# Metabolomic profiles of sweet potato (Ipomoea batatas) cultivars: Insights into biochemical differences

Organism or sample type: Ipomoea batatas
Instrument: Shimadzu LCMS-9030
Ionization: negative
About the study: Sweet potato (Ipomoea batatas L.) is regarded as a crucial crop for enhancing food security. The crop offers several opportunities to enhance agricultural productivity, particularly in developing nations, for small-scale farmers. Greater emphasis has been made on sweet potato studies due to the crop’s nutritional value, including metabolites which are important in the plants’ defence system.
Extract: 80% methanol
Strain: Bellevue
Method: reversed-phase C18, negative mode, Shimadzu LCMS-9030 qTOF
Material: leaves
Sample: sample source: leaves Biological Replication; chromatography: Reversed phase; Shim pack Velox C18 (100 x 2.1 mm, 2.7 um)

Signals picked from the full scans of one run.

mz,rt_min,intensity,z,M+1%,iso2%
219.0145,0.65,1.2e3,-,-,-
707.0194,0.65,1.0e3,-,-,-
332.0674,0.65,9.0e2,-,-,-
333.0622,0.66,3.3e3,-,-,-
584.9947,0.66,1.2e3,-,-,-
129.0189,0.66,2.7e3,-,-,-
452.9709,0.66,2.0e3,-,-,-
365.0850,0.66,1.0e3,-,-,-
362.9977,0.67,4.0e3,1,12,-
496.9153,0.67,2.7e3,1,19,-
239.0773,0.67,2.4e3,-,-,-
460.9586,0.67,2.3e3,-,-,-
191.3115,0.67,1.3e3,-,-,-
549.0381,0.67,9.6e2,-,-,-
191.2222,0.67,9.4e2,3,49,-
191.3992,0.67,9.1e2,-,-,-
682.9534,0.67,1.7e3,-,-,-
275.0215,0.67,1.4e3,-,-,-
666.9618,0.67,1.0e3,-,-,-
547.0386,0.68,3.6e3,-,-,-
726.8992,0.68,1.3e3,-,-,-
594.8841,0.68,3.0e3,-,-,-
364.9003,0.68,1.8e3,-,-,-
596.8846,0.68,1.1e3,-,-,-
193.0246,0.69,3.9e3,-,-,-
174.0125,0.69,1.0e3,-,-,-
203.0196,0.69,3.9e3,-,-,-
644.9894,0.69,1.7e3,-,-,-
764.8558,0.69,9.6e2,-,-,-
415.0057,0.69,1.5e3,-,-,-
462.8710,0.69,1.2e3,-,-,-
145.0140,0.69,1.1e3,-,-,-
421.1300,0.70,1.2e3,-,-,-
534.9451,0.70,9.5e2,-,-,-
433.0030,0.70,2.6e3,-,-,-
692.8553,0.70,1.2e3,-,-,-
710.9165,0.70,9.8e2,-,-,-
684.9558,0.70,1.2e3,-,-,-
824.8694,0.71,1.8e3,-,-,-
130.9981,0.71,1.0e3,-,-,-
